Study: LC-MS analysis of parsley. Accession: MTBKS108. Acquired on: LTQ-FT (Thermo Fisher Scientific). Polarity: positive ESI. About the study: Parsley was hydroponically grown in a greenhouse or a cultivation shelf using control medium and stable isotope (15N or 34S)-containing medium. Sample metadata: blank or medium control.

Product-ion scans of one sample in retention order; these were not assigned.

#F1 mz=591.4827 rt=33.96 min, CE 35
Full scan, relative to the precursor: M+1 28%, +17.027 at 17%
563.1745 : 999, 531.8187 : 876, 549.7430 : 875, 482.0887 : 815, 305.6781 : 715
574.5833 : 692, 488.8112 : 691, 503.3314 : 690, 546.7090 : 690

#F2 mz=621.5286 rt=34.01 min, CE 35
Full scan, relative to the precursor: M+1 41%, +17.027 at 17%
255.1882 : 999, 600.9274 : 782, 525.4844 : 525, 213.2213 : 455, 602.5428 : 443
197.0491 : 299, 595.8871 : 298, 347.8995 : 297

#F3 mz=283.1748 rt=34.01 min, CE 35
133.0429 : 999, 177.0742 : 735, 265.0971 : 547, 88.9353 : 486, 195.0056 : 228
247.1495 : 210, 239.1888 : 209, 241.2821 : 107, 135.0961 : 103, 149.1678 : 72
266.9335 : 64, 96.9491 : 55, 199.1736 : 53, 157.0284 : 48

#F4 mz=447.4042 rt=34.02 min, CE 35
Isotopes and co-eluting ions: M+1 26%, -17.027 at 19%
313.2361 : 999, 429.5230 : 371, 428.8122 : 234, 432.9351 : 133, 181.2279 : 131
401.0015 : 131, 248.7747 : 131, 423.4402 : 122, 365.8325 : 122, 133.8526 : 122
370.6858 : 122, 255.2213 : 122, 340.6730 : 103, 374.9957 : 76

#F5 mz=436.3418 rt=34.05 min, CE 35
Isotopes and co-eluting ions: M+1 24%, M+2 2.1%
392.2028 : 999, 391.3311 : 602, 419.3828 : 331, 325.0622 : 57, 227.2269 : 52
296.9624 : 52, 425.8267 : 52, 247.3107 : 44, 235.1957 : 44

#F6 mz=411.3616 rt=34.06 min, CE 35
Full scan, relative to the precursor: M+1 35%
393.3579 : 999, 163.0831 : 233, 177.1699 : 154, 243.1401 : 139, 189.0561 : 123
295.3108 : 112, 201.2586 : 103, 156.9733 : 85, 173.1712 : 79, 271.2515 : 66
145.0530 : 61, 191.2076 : 61, 325.1052 : 56, 401.8712 : 56

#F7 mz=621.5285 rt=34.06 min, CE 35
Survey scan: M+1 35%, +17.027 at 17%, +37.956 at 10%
610.6059 : 999, 602.6478 : 789, 477.4676 : 692, 371.0804 : 620, 606.3447 : 609
603.3174 : 577, 601.0082 : 567, 383.3741 : 565, 313.2764 : 523, 460.3562 : 439
613.4842 : 402, 558.8215 : 395, 486.7910 : 395

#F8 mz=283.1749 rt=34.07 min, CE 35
133.0086 : 999, 265.2955 : 819, 177.0840 : 701, 88.9296 : 520, 239.1884 : 180
241.7544 : 171, 247.2245 : 167, 195.0310 : 118, 95.0555 : 114, 125.0856 : 58
273.8262 : 56, 108.9857 : 45

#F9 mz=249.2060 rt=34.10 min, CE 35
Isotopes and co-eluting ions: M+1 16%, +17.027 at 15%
172.9587 : 999, 114.9136 : 260, 231.0982 : 155, 116.8930 : 88, 175.0432 : 82
101.0652 : 54

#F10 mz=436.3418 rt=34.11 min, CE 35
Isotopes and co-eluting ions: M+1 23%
392.2423 : 999, 391.4430 : 572, 419.3101 : 265, 217.0982 : 76, 411.3483 : 52
394.2676 : 52, 155.1303 : 48, 337.4075 : 41

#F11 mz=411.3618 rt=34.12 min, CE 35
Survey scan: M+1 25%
393.4144 : 999, 355.6855 : 166, 143.1100 : 135, 157.0657 : 130, 175.0461 : 117
301.3486 : 110, 380.7543 : 91, 309.1990 : 83, 131.0381 : 83, 135.1295 : 79
383.6904 : 70, 172.9207 : 70, 165.1487 : 66, 391.2274 : 66

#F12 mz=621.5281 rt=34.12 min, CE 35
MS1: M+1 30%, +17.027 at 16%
255.0116 : 999, 459.3035 : 642, 337.0106 : 293, 586.1320 : 210, 575.4306 : 191

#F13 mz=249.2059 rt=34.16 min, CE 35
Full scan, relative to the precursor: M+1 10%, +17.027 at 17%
172.9823 : 999, 114.9117 : 252, 231.0958 : 176, 116.9553 : 90, 203.1780 : 68
207.8145 : 58, 100.9920 : 57, 174.9444 : 49

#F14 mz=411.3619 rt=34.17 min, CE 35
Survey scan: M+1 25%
393.3463 : 999, 215.0231 : 119, 311.3115 : 111, 382.1928 : 110, 229.0813 : 95
365.1470 : 93, 368.7978 : 86, 157.1170 : 79, 355.2863 : 79, 147.0547 : 64
149.0103 : 63, 145.0039 : 59, 253.1953 : 59, 158.9271 : 56

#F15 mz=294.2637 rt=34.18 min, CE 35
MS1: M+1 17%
249.1579 : 999, 276.1827 : 60

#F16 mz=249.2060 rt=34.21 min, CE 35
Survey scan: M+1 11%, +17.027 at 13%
172.9875 : 999, 114.9801 : 249, 231.0507 : 213, 175.0363 : 140, 117.0786 : 87
100.9193 : 70, 193.0870 : 56, 202.9997 : 56

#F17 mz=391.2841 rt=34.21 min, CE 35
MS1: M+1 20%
148.9649 : 999, 150.0531 : 455, 280.0964 : 245, 166.9236 : 230, 373.7885 : 201
279.2143 : 189, 386.7794 : 93, 168.0363 : 84, 348.3730 : 66, 375.3961 : 62
360.7524 : 62, 346.0347 : 44

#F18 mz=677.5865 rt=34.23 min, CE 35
561.1152 : 999, 368.9186 : 999, 623.6506 : 930, 544.1545 : 917, 653.2083 : 914
349.0292 : 754, 659.5677 : 684, 369.7246 : 672

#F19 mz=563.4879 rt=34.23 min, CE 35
545.2004 : 999, 312.9536 : 532, 291.0234 : 371, 368.9554 : 216, 553.9236 : 207
499.8876 : 196, 555.5206 : 154, 297.0674 : 134, 545.8030 : 132, 505.2598 : 124
311.2920 : 103

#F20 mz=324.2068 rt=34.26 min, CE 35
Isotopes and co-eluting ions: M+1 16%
268.1665 : 999

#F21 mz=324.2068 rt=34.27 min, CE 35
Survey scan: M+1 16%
268.1196 : 999, 269.1631 : 400, 212.0921 : 46

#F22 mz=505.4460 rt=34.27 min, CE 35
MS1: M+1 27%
487.2298 : 999, 460.2680 : 714, 391.1958 : 609, 463.7680 : 608, 254.8749 : 575
417.4680 : 572, 407.4768 : 469, 496.7618 : 430, 313.3303 : 430, 487.9652 : 323
266.0868 : 255, 469.1556 : 254, 370.8084 : 229

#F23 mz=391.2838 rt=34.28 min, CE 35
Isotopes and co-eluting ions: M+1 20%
148.9939 : 999, 150.0124 : 569, 166.9751 : 510, 280.1417 : 360, 260.0768 : 360
374.1449 : 311, 347.0251 : 276, 348.9496 : 124, 350.7476 : 111, 167.9279 : 104
377.9787 : 98, 375.7113 : 97, 260.8864 : 90, 345.8986 : 77

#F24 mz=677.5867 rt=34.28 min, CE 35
662.8836 : 999, 624.9400 : 858, 485.3385 : 753, 368.8632 : 717, 632.2338 : 715
646.4745 : 702, 311.3700 : 611, 613.8620 : 457, 635.3602 : 309

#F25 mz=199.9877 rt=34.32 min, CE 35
158.8632 : 999, 182.0536 : 56

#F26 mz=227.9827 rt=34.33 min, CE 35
186.9694 : 999, 209.0708 : 102, 210.1200 : 59

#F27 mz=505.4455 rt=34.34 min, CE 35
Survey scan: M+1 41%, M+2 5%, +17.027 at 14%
487.1802 : 999, 379.0441 : 434, 461.9945 : 392, 371.2466 : 362, 452.7997 : 362
313.1856 : 308, 464.1712 : 165, 459.9189 : 163, 174.8186 : 161, 408.4557 : 146
447.2839 : 146, 310.1259 : 103

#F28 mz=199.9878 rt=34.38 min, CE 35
158.8935 : 999, 182.0350 : 90

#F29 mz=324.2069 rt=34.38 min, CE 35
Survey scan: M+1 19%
268.1280 : 999, 269.1542 : 565, 212.1044 : 43

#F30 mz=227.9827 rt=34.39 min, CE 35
186.8865 : 999

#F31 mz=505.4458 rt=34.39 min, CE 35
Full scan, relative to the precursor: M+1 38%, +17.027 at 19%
487.0582 : 999, 313.3214 : 779, 469.2979 : 667, 488.2356 : 639, 488.9041 : 345
481.8115 : 316, 485.8835 : 306, 399.0196 : 253, 255.2514 : 225, 243.0680 : 197

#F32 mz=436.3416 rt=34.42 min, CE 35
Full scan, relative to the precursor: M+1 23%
391.1329 : 999, 417.9651 : 60, 390.4094 : 52

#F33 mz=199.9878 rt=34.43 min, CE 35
158.9350 : 999, 182.0682 : 41

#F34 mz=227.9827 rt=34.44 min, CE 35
186.9311 : 999, 209.1424 : 94

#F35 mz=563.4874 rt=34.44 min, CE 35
535.8008 : 999, 313.0092 : 599, 553.9255 : 500, 544.7741 : 292, 311.1596 : 195
546.1298 : 194, 518.2172 : 194, 269.2393 : 179, 349.0239 : 163, 355.8537 : 163
484.2175 : 162, 370.1635 : 147, 371.1782 : 131, 533.5775 : 131

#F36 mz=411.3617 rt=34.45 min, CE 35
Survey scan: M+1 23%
395.4794 : 999, 394.8744 : 281, 385.2459 : 111, 257.1289 : 91, 301.2366 : 61
369.2166 : 52, 372.0847 : 50, 173.1139 : 45, 338.7820 : 41

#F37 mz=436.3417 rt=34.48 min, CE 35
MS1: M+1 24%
391.0518 : 999, 418.2467 : 69

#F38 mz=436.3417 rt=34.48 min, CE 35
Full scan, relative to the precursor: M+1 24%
392.0373 : 999, 391.3218 : 611, 419.2468 : 228, 216.8813 : 114, 283.1915 : 90
279.0050 : 75, 409.6690 : 63, 420.0110 : 61, 237.0657 : 47

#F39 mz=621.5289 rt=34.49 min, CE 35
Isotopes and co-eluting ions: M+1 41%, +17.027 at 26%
255.0806 : 999, 599.2752 : 372, 503.6683 : 372, 602.9265 : 316, 604.2010 : 287
310.7100 : 286, 395.2684 : 262, 312.1108 : 230

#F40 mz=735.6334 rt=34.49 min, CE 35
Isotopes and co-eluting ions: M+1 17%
369.1216 : 999, 690.1702 : 880, 545.1758 : 752, 699.6200 : 626

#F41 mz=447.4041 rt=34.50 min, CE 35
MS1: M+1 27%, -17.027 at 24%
429.3930 : 999, 313.1474 : 388, 254.8031 : 220, 389.2320 : 152, 437.2888 : 136
430.3238 : 127, 411.3523 : 119, 417.4785 : 102, 269.7409 : 81, 331.3006 : 76
262.1093 : 68, 177.0915 : 68, 321.0401 : 68

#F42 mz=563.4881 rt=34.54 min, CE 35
539.6279 : 999, 481.6590 : 344, 325.2680 : 193, 554.8777 : 193, 517.2293 : 166
246.0473 : 165, 369.0106 : 152, 345.1451 : 152, 449.7451 : 152, 545.4008 : 143
251.0157 : 138, 313.1119 : 138, 324.3788 : 138, 522.7772 : 125

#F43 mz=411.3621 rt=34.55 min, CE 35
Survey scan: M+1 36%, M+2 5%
393.3246 : 999, 175.1542 : 150, 382.1696 : 134, 239.2158 : 134, 213.0333 : 110
135.1438 : 97, 285.2072 : 85, 157.0399 : 85, 387.3347 : 78, 370.0262 : 69
198.9761 : 69, 275.1694 : 65, 142.0754 : 61, 277.2832 : 61

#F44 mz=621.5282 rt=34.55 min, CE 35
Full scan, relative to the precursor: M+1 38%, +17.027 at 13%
603.0975 : 999, 313.0388 : 799, 577.9555 : 450, 255.2901 : 429, 349.3430 : 228
372.3336 : 166, 230.9492 : 125

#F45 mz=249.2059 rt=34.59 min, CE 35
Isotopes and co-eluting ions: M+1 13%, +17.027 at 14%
173.0041 : 999, 114.9010 : 272, 231.1359 : 165, 117.0779 : 117, 174.9383 : 83
101.0706 : 66, 207.9367 : 66

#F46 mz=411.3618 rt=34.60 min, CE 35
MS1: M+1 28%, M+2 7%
393.3889 : 999, 369.2964 : 113, 253.2806 : 105, 118.9543 : 101, 370.4116 : 94
148.9660 : 90, 271.1478 : 86, 158.9574 : 78, 311.3875 : 74, 163.0711 : 74
131.1472 : 70, 157.0130 : 66, 283.3561 : 66, 273.2710 : 59

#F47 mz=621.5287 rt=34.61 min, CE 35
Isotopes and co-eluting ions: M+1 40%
585.7949 : 999, 255.1019 : 877, 609.1971 : 628, 197.1751 : 442

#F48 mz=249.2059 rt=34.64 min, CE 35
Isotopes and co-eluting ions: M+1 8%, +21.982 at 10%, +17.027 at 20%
173.0091 : 999, 114.8540 : 301, 231.1150 : 154, 116.9972 : 105, 174.9854 : 97
207.9089 : 41

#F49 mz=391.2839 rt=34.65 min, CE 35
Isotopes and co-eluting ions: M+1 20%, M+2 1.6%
148.9315 : 999, 149.9686 : 724, 167.0715 : 396, 260.8507 : 245, 280.1245 : 210
375.2329 : 191, 373.8484 : 139, 350.7736 : 115, 168.0700 : 101, 346.2809 : 53
365.1815 : 48, 349.7690 : 48, 323.3917 : 48, 347.1979 : 43

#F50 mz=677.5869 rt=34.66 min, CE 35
427.0172 : 999, 588.0245 : 682, 341.1442 : 652, 659.7556 : 522, 529.7047 : 484
348.9222 : 411, 603.2457 : 402, 369.3636 : 401, 309.1334 : 400, 632.8723 : 361
668.6141 : 323, 658.7896 : 322

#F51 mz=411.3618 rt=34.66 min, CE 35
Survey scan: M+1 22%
393.4364 : 999, 370.2522 : 275, 398.7947 : 236, 375.1661 : 197, 365.2762 : 191
160.9039 : 180, 366.2010 : 180, 175.0149 : 152, 171.1052 : 146, 158.9638 : 146
271.2431 : 135, 243.0912 : 129, 354.2383 : 124, 149.1971 : 124

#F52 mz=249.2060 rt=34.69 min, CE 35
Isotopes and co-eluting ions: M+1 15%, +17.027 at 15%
173.0062 : 999, 114.9321 : 233, 230.9911 : 120, 116.9854 : 69, 221.0807 : 51
174.9704 : 49, 203.1130 : 45, 101.0041 : 41

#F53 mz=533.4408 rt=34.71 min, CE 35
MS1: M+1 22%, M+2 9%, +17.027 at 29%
505.1754 : 999, 524.1808 : 767, 313.3436 : 662, 515.3486 : 472, 496.8599 : 471
222.0552 : 405, 487.9667 : 383, 205.8430 : 269, 296.1206 : 256, 283.2638 : 193
308.0618 : 193, 354.2827 : 193, 459.1288 : 193, 254.9473 : 172

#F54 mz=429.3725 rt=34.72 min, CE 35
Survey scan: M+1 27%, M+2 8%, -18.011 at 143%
411.3513 : 999, 393.4337 : 103, 173.1656 : 83, 388.0317 : 79, 289.3095 : 61
171.1836 : 52, 207.0275 : 45, 235.1611 : 45

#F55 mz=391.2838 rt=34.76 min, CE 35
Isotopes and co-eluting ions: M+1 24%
148.9387 : 999, 374.3890 : 607, 150.0318 : 383, 279.9596 : 304, 373.6871 : 271
347.2769 : 218, 166.9160 : 205, 351.1173 : 137, 346.2655 : 107, 375.2431 : 81
303.0877 : 75, 177.1282 : 69, 371.7707 : 63, 276.0528 : 63

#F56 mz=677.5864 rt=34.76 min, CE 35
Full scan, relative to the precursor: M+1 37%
369.3934 : 999, 311.3361 : 814, 593.5888 : 667, 621.2518 : 409, 641.2214 : 390
503.6041 : 372, 601.2862 : 335, 356.2886 : 335, 325.2672 : 262

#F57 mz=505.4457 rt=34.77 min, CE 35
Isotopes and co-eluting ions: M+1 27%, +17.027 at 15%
486.8474 : 999, 487.5550 : 756, 313.0436 : 501, 488.8327 : 380, 483.5687 : 284
433.2295 : 281, 459.4316 : 222, 434.4378 : 221, 496.9278 : 221, 245.0249 : 201
417.0857 : 181

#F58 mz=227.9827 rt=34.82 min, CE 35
186.9166 : 999, 209.1398 : 65

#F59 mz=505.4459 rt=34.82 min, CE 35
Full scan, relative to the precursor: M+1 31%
486.7963 : 999, 255.0907 : 845, 313.0475 : 844, 460.7924 : 817, 488.5719 : 725
470.1787 : 485, 408.4855 : 454, 196.7947 : 429, 371.0321 : 424, 487.5634 : 334
351.3921 : 304, 418.2308 : 304, 472.3149 : 285, 274.1285 : 273

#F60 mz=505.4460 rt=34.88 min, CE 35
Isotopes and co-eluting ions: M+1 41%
313.1309 : 999, 371.1510 : 535, 294.3310 : 502, 447.3762 : 484, 487.9981 : 399
487.3373 : 370, 485.2111 : 329, 254.8727 : 328, 486.0309 : 294, 453.7518 : 285
420.7690 : 277, 154.9696 : 247, 308.8262 : 226, 311.2462 : 226

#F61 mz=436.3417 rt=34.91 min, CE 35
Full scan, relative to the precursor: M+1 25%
391.1120 : 999

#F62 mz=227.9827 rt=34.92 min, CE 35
186.9229 : 999

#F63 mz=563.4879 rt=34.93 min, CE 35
313.3511 : 999, 545.2663 : 905, 255.0823 : 751, 265.0548 : 532, 521.7853 : 502
471.4927 : 470, 312.1136 : 407, 370.9288 : 378, 517.4442 : 378, 338.3475 : 315
370.1913 : 315, 536.7701 : 284, 416.0369 : 284, 310.9640 : 283

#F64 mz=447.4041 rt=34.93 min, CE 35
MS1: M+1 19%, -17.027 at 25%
429.4149 : 999, 255.1103 : 458, 313.2661 : 358, 417.9109 : 267, 402.2365 : 243
431.1115 : 160, 411.6991 : 142, 296.1843 : 134, 371.3453 : 126, 378.4239 : 117
305.9999 : 101, 388.2582 : 85, 362.9361 : 84, 271.2209 : 67

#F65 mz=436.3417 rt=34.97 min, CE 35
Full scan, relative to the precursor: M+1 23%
392.2328 : 999, 419.3174 : 261, 395.7300 : 158, 260.7874 : 72, 420.4447 : 56
371.1862 : 49, 417.3127 : 46

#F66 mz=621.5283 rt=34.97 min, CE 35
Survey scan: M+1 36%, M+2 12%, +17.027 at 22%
603.3657 : 999, 255.1916 : 558, 579.8890 : 417, 370.7687 : 389, 445.2421 : 279
490.5599 : 261, 596.7639 : 252, 313.0786 : 252

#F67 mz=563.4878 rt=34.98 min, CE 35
313.2288 : 999, 545.4962 : 955, 484.3271 : 656, 255.2154 : 601, 544.8679 : 447
308.1406 : 445, 555.0342 : 380, 394.0438 : 358, 519.0772 : 335, 260.8811 : 268
447.4941 : 245, 502.3607 : 224, 517.4839 : 210, 429.2374 : 202

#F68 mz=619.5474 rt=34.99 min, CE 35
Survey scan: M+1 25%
218.1266 : 999, 538.2374 : 737, 600.8580 : 579, 381.2623 : 490, 348.0359 : 485
575.1834 : 456, 369.1294 : 394, 323.2247 : 335, 591.5876 : 305, 561.1360 : 189

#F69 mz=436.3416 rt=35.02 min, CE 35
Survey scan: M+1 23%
391.1913 : 999, 148.9301 : 43

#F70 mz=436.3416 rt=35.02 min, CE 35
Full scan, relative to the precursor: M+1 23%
392.1080 : 999, 391.0412 : 289, 418.9903 : 222, 409.7446 : 76, 408.9121 : 73
283.0074 : 72, 135.1151 : 72, 292.3377 : 61, 229.0931 : 57, 356.4285 : 43
420.3572 : 43, 395.6850 : 43, 393.1645 : 40

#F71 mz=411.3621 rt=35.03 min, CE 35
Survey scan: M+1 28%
393.4593 : 999, 369.9351 : 164, 243.2339 : 152, 271.2270 : 147, 253.1980 : 143
365.4380 : 143, 383.4557 : 129, 163.0281 : 120, 375.3526 : 120, 197.2390 : 111
309.9768 : 107, 390.1797 : 107, 156.9923 : 98, 191.1357 : 98

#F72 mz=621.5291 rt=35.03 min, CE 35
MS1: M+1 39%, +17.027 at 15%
603.3423 : 999, 313.0541 : 658, 233.0852 : 604, 383.0504 : 604, 361.2062 : 551
335.1924 : 526, 407.1398 : 526, 452.3332 : 500, 617.6747 : 455, 367.0655 : 429
371.1419 : 291, 427.2210 : 236

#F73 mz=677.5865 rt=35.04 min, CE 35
659.0311 : 999, 665.4927 : 748, 369.2449 : 553, 306.9629 : 516, 403.7867 : 479
641.0161 : 333, 659.9009 : 260

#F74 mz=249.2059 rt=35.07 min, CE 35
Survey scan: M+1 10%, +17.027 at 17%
173.0153 : 999, 114.9346 : 235, 231.1096 : 180, 116.9233 : 123, 175.0300 : 75
208.0589 : 63, 203.0824 : 57, 100.9133 : 47

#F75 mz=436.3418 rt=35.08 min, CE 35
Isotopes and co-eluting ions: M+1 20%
391.9380 : 999, 419.3623 : 247, 395.7774 : 117, 360.1135 : 67, 265.1337 : 64
261.1983 : 44, 309.2467 : 40

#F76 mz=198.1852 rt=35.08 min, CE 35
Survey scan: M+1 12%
96.9499 : 999, 82.9849 : 761, 121.0158 : 537, 94.9665 : 481, 80.9313 : 390
113.9871 : 332, 68.9620 : 318, 107.0121 : 311, 93.0386 : 265, 99.9613 : 261
111.0662 : 246, 85.9786 : 237, 128.0637 : 224, 180.0922 : 213

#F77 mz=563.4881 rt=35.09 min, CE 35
545.7280 : 999, 313.1171 : 609, 255.0792 : 457, 486.4618 : 369, 233.0954 : 305
499.1680 : 262, 526.7267 : 221, 517.1623 : 218, 475.2825 : 196, 282.2165 : 131
434.1309 : 131

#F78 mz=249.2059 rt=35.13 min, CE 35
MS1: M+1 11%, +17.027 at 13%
172.9590 : 999, 114.9659 : 370, 231.1428 : 179, 100.9310 : 81, 175.0743 : 58
117.0619 : 58, 228.2028 : 46, 202.9644 : 46

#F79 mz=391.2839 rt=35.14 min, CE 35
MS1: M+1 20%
148.9574 : 999, 149.9827 : 368, 374.3820 : 272, 167.0699 : 242, 167.8901 : 212
279.3355 : 182, 261.0306 : 167, 333.1110 : 132, 262.1280 : 111, 351.1728 : 106
171.1000 : 101, 320.2278 : 78, 280.2589 : 71, 307.6747 : 71

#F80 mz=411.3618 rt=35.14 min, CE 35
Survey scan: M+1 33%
171.1382 : 999, 177.1808 : 973, 189.0498 : 894, 369.2704 : 781, 309.8865 : 732
194.9981 : 677, 383.2399 : 635, 233.2758 : 595, 375.4450 : 571, 253.2819 : 514
256.9091 : 487, 388.1293 : 405, 275.2289 : 359, 175.2054 : 325

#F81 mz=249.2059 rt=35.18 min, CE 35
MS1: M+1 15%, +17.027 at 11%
173.0110 : 999, 114.9275 : 258, 116.9287 : 161, 231.0215 : 119, 175.1056 : 94
193.0533 : 44, 207.9748 : 43, 101.0603 : 41, 202.9766 : 41

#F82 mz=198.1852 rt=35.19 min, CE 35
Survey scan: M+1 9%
97.0054 : 999, 82.9917 : 719, 121.0366 : 443, 93.0011 : 382, 107.0122 : 374
99.9316 : 324, 68.8795 : 320, 80.9284 : 319, 94.9556 : 297, 128.0580 : 274
124.9509 : 263, 111.0374 : 261, 180.1634 : 222, 72.0103 : 205

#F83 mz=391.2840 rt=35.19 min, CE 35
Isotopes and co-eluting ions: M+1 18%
149.0075 : 999, 150.0475 : 424, 350.9063 : 246, 347.2763 : 236, 279.9687 : 223
260.7648 : 202, 374.2532 : 176, 371.9523 : 145, 279.2466 : 127, 362.3020 : 48
227.1333 : 45, 357.1039 : 45, 329.3104 : 40

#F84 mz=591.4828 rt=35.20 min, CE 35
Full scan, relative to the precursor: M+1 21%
558.4494 : 999, 572.8077 : 969, 544.7870 : 941, 573.8974 : 518, 313.2465 : 518
564.0011 : 491, 277.1269 : 454, 289.1520 : 454, 552.3669 : 292, 283.1658 : 291
335.1750 : 260

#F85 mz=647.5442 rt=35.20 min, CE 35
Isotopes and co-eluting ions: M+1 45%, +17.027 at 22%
321.3047 : 999, 572.0140 : 774, 638.8406 : 735, 531.1972 : 609

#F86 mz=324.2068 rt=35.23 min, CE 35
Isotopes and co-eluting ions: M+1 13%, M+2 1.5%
268.1364 : 999

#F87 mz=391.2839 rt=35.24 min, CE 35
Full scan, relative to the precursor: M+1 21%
148.9339 : 999, 279.8923 : 581, 149.9165 : 433, 383.2904 : 269, 278.9983 : 200
350.7944 : 147, 374.4513 : 131, 352.0521 : 106, 167.9416 : 65, 331.2802 : 65
348.1333 : 65, 330.1869 : 60, 145.9533 : 59, 213.1219 : 53

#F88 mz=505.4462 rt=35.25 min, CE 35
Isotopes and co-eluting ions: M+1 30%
487.1608 : 999, 482.2856 : 410, 312.9102 : 334, 485.4588 : 317, 374.9228 : 283
211.0925 : 259, 232.9998 : 234, 368.8853 : 233, 464.1724 : 232, 289.9408 : 232
196.8917 : 231, 490.7791 : 206, 370.8628 : 206, 175.1441 : 206

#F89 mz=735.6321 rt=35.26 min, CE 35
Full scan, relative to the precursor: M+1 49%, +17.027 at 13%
726.1759 : 999, 687.6016 : 524, 619.7313 : 394, 537.5787 : 361, 723.2991 : 312
681.4647 : 311, 598.2818 : 230, 716.9818 : 181

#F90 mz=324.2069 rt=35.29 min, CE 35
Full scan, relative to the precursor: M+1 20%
268.1373 : 999

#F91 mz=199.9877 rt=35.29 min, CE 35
158.8683 : 999, 182.0637 : 70
